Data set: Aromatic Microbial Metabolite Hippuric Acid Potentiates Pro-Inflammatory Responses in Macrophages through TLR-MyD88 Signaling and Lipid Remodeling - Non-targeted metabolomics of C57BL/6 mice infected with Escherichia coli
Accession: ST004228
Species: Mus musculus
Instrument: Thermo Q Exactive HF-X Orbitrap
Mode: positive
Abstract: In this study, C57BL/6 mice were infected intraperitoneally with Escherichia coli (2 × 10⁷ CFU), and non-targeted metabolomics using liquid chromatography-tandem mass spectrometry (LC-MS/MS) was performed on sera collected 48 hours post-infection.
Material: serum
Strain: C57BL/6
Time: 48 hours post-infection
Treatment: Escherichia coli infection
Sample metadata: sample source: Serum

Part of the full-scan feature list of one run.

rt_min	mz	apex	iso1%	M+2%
8.79	361.166	1.1e6	-	-
8.79	219.027	7.7e5	-	-
8.80	94.062	5.5e6	-	-
8.80	87.079	2.6e6	-	-
8.80	373.220	7.2e5	-	-
8.80	90.062	5.8e5	-	-
8.82	144.066	2.3e6	-	-
8.82	72.056	2.2e6	-	-
8.82	115.051	1.7e6	-	-
8.82	57.045	7.6e5	-	-
8.84	391.102	3.4e6	-	-
8.84	343.165	2.4e6	-	-
8.84	383.117	2.1e6	-	-
8.84	87.056	9.0e5	-	-
8.86	307.027	1.5e6	-	-
8.86	325.155	9.7e5	-	-
8.86	91.052	8.4e5	-	-
8.86	281.030	8.3e5	-	-
8.88	132.519	4.4e6	-	-
8.88	131.637	4.4e6	-	-
8.88	311.124	3.7e6	-	-
8.88	234.078	1.8e6	-	-
8.92	261.145	1.4e6	-	-
8.92	385.004	1.2e6	-	-
8.94	129.066	6.5e6	-	-
8.94	122.082	5.1e6	-	-
8.94	217.130	1.2e6	-	-
8.94	105.074	8.0e5	-	-
8.95	189.124	1.5e6	-	-
8.95	73.065	6.5e5	-	-
8.97	219.098	2.8e6	-	-
8.97	288.075	9.6e5	-	-
8.99	101.071	6.5e6	-	-
8.99	118.087	5.8e6	-	-
8.99	241.155	8.2e5	-	-
8.99	239.149	7.3e5	-	-
8.99	300.202	4.2e5	-	-
9.01	475.892	8.8e5	-	-
9.01	348.091	5.1e5	-	-
9.03	195.123	2.9e6	-	-
9.03	225.054	9.2e5	-	-
9.03	419.316	6.9e5	-	-
9.03	112.087	5.2e5	-	-
9.05	128.071	6.2e5	-	-
9.07	130.047	4.0e6	-	-
9.07	130.063	2.6e6	-	-
9.07	80.050	1.9e6	-	-
9.07	269.115	1.8e6	-	-
9.07	315.128	1.5e6	-	-
9.07	130.044	1.4e6	-	-
9.07	84.042	1.2e6	-	-
9.07	326.109	1.2e6	-	-
9.07	151.048	9.4e5	-	-
9.07	308.092	8.4e5	-	-
9.09	358.165	3.1e6	-	-
9.09	147.597	2.5e6	-	-
9.09	146.559	1.8e6	-	-
9.09	349.066	1.6e6	-	-
9.09	112.040	1.6e6	-	-
9.09	85.029	1.5e6	-	-
9.09	84.051	8.6e5	-	-
9.09	150.027	8.5e5	-	-
9.09	129.620	8.4e5	-	-
9.09	84.040	4.4e5	-	-
9.10	130.483	1.1e6	-	-
9.10	195.088	8.3e5	-	-
9.10	371.048	6.8e5	-	-
9.10	351.061	6.0e5	-	-
9.10	85.051	5.7e5	-	-
9.10	256.176	4.7e5	-	-
9.10	59.037	4.0e5	-	-
9.12	82.065	9.8e5	-	-
9.12	159.158	6.7e5	-	-
9.12	56.049	6.1e5	-	-
9.12	244.023	6.1e5	-	-
9.12	95.013	4.2e5	-	-
9.14	147.062	6.3e6	-	-
9.14	190.072	3.2e6	-	-
9.14	130.039	2.5e6	-	-
9.14	130.059	1.7e6	-	-
9.14	315.115	8.2e5	-	-
9.14	191.041	6.1e5	-	-
9.14	304.249	4.6e5	-	-
9.14	107.061	4.0e5	-	-
9.16	147.087	4.3e6	-	-
9.16	662.307	2.0e6	44	-
9.16	56.050	1.4e6	-	-
9.16	185.033	1.2e6	-	-
9.16	89.060	7.5e5	-	-
9.16	286.151	6.4e5	-	-
9.16	84.051	5.6e5	-	-
9.18	147.092	4.2e6	-	-
9.18	148.083	3.1e6	-	-
9.18	190.119	1.9e6	-	-
9.18	146.093	7.5e5	-	-
9.20	89.055	7.4e5	-	-
9.20	88.058	5.0e5	-	-
9.20	107.066	2.8e5	-	-
9.22	88.076	3.7e6	-	-
9.22	85.042	1.3e6	-	-
